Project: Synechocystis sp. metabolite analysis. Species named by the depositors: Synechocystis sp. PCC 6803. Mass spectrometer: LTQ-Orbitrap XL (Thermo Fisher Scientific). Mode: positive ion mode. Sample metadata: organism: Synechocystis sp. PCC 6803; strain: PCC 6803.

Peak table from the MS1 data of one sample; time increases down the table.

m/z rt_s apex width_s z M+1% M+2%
586.6348 1551 1.3e5 627 - - -
541.6149 1551 1.0e5 332 - - -
235.1747 1551 7.5e4 35 - - -
345.0780 1551 7.4e4 45 - - -
611.0261 1551 6.4e4 101 - - -
609.3015 1551 4.0e4 39 - - -
551.3514 1555 8.1e4 332 1 37 -
377.9198 1555 4.9e4 94 - - -
411.2031 1558 5.7e4 87 - - -
553.2611 1561 1.6e5 386 - - -
415.1975 1561 1.5e5 288 - - -
570.8265 1561 4.1e4 101 2 50 -
1362.2634 1561 4.0e4 253 - - -
620.9822 1561 3.7e4 32 - - -
392.2874 1561 3.3e4 400 - - -
1119.0974 1564 3.4e4 42 - - -
207.1590 1568 4.6e4 428 - - -
582.1889 1571 4.0e4 45 - - -
1231.8181 1577 7.8e4 42 1 63 -
365.3022 1577 7.6e4 52 1 20 -
831.3353 1577 3.1e4 301 - - -
1115.0533 1581 4.3e4 152 - - -
415.4483 1587 1.4e5 216 - - -
170.0964 1590 9.3e4 394 - - -
152.5843 1597 4.2e4 20 - - -
1114.5518 1597 3.7e4 286 - - -
378.0424 1600 4.4e4 39 - - -
810.8891 1600 4.2e4 23 2 91 -
832.8979 1603 1.1e5 260 1 19 -
204.1706 1603 6.6e4 36 - - -
1123.0946 1603 3.2e4 39 - - -
308.0862 1607 3.6e4 58 - - -
405.1726 1610 9.3e4 23 - - -
1013.3170 1626 1.6e5 29 1 41 13
523.1305 1626 1.4e5 26 2 52 -
535.2703 1626 4.4e4 22 - - -
1008.3617 1629 8.9e4 29 1 42 -
235.1751 1629 7.1e4 100 - - -
810.3794 1629 6.6e4 115 2 79 -
332.1688 1639 8.0e4 22 2 22 -
320.0786 1639 6.9e4 29 - - -
200.0805 1639 5.5e4 29 - - -
534.9360 1639 3.7e4 77 - - -
298.1053 1639 3.3e4 29 - - -
421.1263 1642 9.7e4 25 - - -
499.0692 1642 6.2e4 25 - - -
200.5746 1645 1.3e5 22 2 40 -
1080.5520 1645 8.6e4 368 - - -
200.0709 1645 5.8e4 22 - - -
299.0935 1645 5.6e4 28 1 31 43
220.5891 1645 4.8e4 22 - - -
411.7045 1645 3.5e4 54 - - -
551.8532 1648 6.0e4 232 - - -
200.0790 1648 4.3e4 29 - - -
1247.5521 1651 4.1e4 22 2 138 -
234.1812 1658 3.2e4 32 - - -
235.1706 1667 4.2e4 19 - - -
235.1919 1667 3.2e4 22 - - -
810.8861 1670 3.9e4 89 - - -
1268.8626 1680 4.3e4 81 - - -
235.1852 1690 7.6e4 283 - - -
810.4448 1690 6.7e4 141 - - -
322.6484 1690 3.7e4 26 - - -
811.3921 1693 3.7e4 174 - - -
541.9483 1693 3.4e4 55 - - -
304.8942 1699 4.6e4 93 - - -
1269.0630 1706 3.7e4 58 - - -
1175.3699 1709 7.1e4 29 1 54 -
1170.4146 1709 5.4e4 26 1 35 -
810.3662 1709 3.9e4 52 - - -
238.0843 1709 3.8e4 26 - - -
604.1569 1712 1.6e5 26 2 58 -
1153.3881 1716 1.5e5 26 1 47 18
1269.2634 1716 4.8e4 55 - - -
175.0900 1719 1.6e5 666 - - -
415.6990 1719 6.4e4 49 - - -
609.2633 1719 3.5e4 98 1 30 -
235.1757 1729 6.7e4 91 - - -
156.1495 1729 5.8e4 139 - - -
810.4412 1729 5.4e4 124 2 81 -
1269.4638 1729 4.2e4 94 - - -
810.4609 1729 3.7e4 33 - - -
1098.4704 1729 3.5e4 29 2 101 -
810.3795 1732 5.7e4 97 1 48 -
419.9424 1732 4.6e4 55 - - -
182.9811 1732 3.5e4 42 - - -
236.9386 1735 7.7e4 254 - - -
1052.3542 1735 4.1e4 20 1 47 -
816.9848 1735 3.5e4 133 1 38 -
526.6805 1735 3.4e4 23 2 48 -
1155.4917 1738 3.5e4 19 2 86 -
235.1710 1738 3.3e4 75 - - -
378.0436 1742 3.9e4 184 - - -
184.9609 1761 4.2e4 178 - - -
235.1691 1761 3.7e4 151 - - -
286.0904 1768 4.8e4 26 - - -
558.2474 1771 6.9e4 29 - - -
193.9300 1771 6.1e4 113 - - -
810.8804 1771 4.5e4 86 2 53 -
814.9878 1771 4.0e4 136 - - -
839.4266 1771 3.3e4 45 - - -
227.9828 1774 1.3e5 258 - - -
586.9691 1774 9.4e4 390 - - -
306.6578 1774 6.2e4 26 - - -
253.1393 1777 4.8e4 19 - - -
184.9852 1777 3.2e4 42 - - -
443.1869 1780 1.3e5 23 1 19 -
232.1696 1780 8.9e4 666 - - -
182.9813 1780 4.9e4 52 - - -
235.1889 1780 3.4e4 145 - - -
204.9668 1784 1.5e5 193 - - -
685.1834 1787 1.8e5 23 2 59 -
1315.4409 1787 6.2e4 20 1 67 -
810.3866 1787 5.3e4 13 2 91 -
378.0441 1787 4.0e4 106 - - -
378.0456 1787 3.8e4 13 - - -
306.7471 1790 8.0e4 74 - - -
435.1670 1790 3.7e4 330 - - -
443.1307 1793 3.6e4 73 - - -
350.1737 1797 9.3e4 29 2 33 -
359.5094 1797 8.1e4 45 - - -
555.2667 1797 3.4e4 65 - - -
176.9719 1800 9.2e4 167 - - -
217.9984 1800 5.8e4 128 - - -
810.9421 1800 3.9e4 62 - - -
810.3783 1803 4.7e4 166 - - -
1091.3287 1810 6.4e4 38 1 35 -
236.9068 1810 4.5e4 148 - - -
547.1706 1813 1.2e5 43 - - -
201.0082 1813 5.9e4 236 - - -
156.9660 1816 4.4e4 131 - - -
167.0128 1819 1.7e5 286 - - -
860.3771 1819 9.7e4 76 1 44 -
168.9194 1819 9.2e4 103 - - -
234.9565 1819 6.3e4 102 - - -
150.0141 1819 3.3e4 112 - - -
213.9828 1819 3.2e4 37 - - -
314.8495 1822 8.5e4 64 - - -
334.0427 1822 8.0e4 76 - - -
239.9354 1822 5.0e4 93 - - -
182.9713 1822 3.7e4 22 - - -
547.6717 1822 3.3e4 56 - - -
837.3741 1828 2.2e5 70 2 78 -
419.9427 1828 7.9e4 76 - - -
600.0870 1828 6.8e4 23 2 38 -
577.8144 1828 4.7e4 11 - - -
188.4575 1828 4.2e4 26 - - -
152.9949 1828 4.2e4 36 - - -
418.6918 1828 3.8e4 77 - - -
168.4837 1828 3.7e4 25 - - -
167.9442 1828 3.6e4 23 - - -
182.9691 1828 3.6e4 22 - - -
576.5582 1830 2.0e5 22 3 92 -
557.9202 1830 1.4e5 34 3 74 -
261.8895 1830 1.2e5 19 - - -
162.4718 1830 1.1e5 20 - - -
591.8935 1830 1.1e5 17 3 87 -
264.1319 1830 9.4e4 26 - - -
249.9388 1830 8.7e4 25 - - -
163.9905 1830 7.6e4 22 - - -
359.8184 1830 6.7e4 16 - - -
220.9356 1830 5.7e4 22 - - -
331.9150 1830 4.7e4 20 - - -
335.1650 1830 4.5e4 86 2 43 -
362.8022 1830 4.4e4 14 - - -
432.6700 1830 4.3e4 27 - - -
263.0575 1830 4.1e4 27 - - -
202.0160 1830 3.5e4 31 - - -
258.8860 1830 3.5e4 25 - - -
361.0023 1830 3.5e4 31 - - -
292.0728 1830 3.2e4 87 - - -
183.9823 1833 2.3e5 22 - - -
246.8619 1833 2.0e5 16 - - -
224.0116 1833 2.0e5 22 - - -
433.8188 1833 1.5e5 16 - - -
404.8161 1833 1.2e5 22 - - -
300.9204 1833 1.1e5 16 - - -
199.0003 1833 1.0e5 25 - - -
505.7489 1833 9.0e4 14 - - -
259.8939 1833 8.4e4 19 - - -
271.9164 1833 7.9e4 31 - - -
329.9150 1833 6.9e4 19 - - -
290.0745 1833 6.3e4 164 - - -
318.8864 1833 6.3e4 31 - - -
421.8893 1833 5.7e4 50 - - -
302.8961 1833 5.6e4 31 - - -
188.9784 1833 5.5e4 16 - - -
1155.6154 1833 5.2e4 50 1 52 -
403.8286 1833 4.7e4 14 - - -
154.0062 1833 4.6e4 37 - - -
464.7220 1833 4.1e4 14 - - -
226.0121 1833 4.0e4 17 - - -
291.8845 1833 3.6e4 14 - - -
277.8599 1833 3.5e4 22 - - -
336.8025 1833 3.5e4 14 - - -
375.8697 1836 2.1e5 14 - - -
182.9772 1836 1.7e5 25 - - -
182.9732 1836 1.1e5 11 - - -
860.8786 1836 9.8e4 64 - - -
182.9753 1836 6.7e4 25 - - -
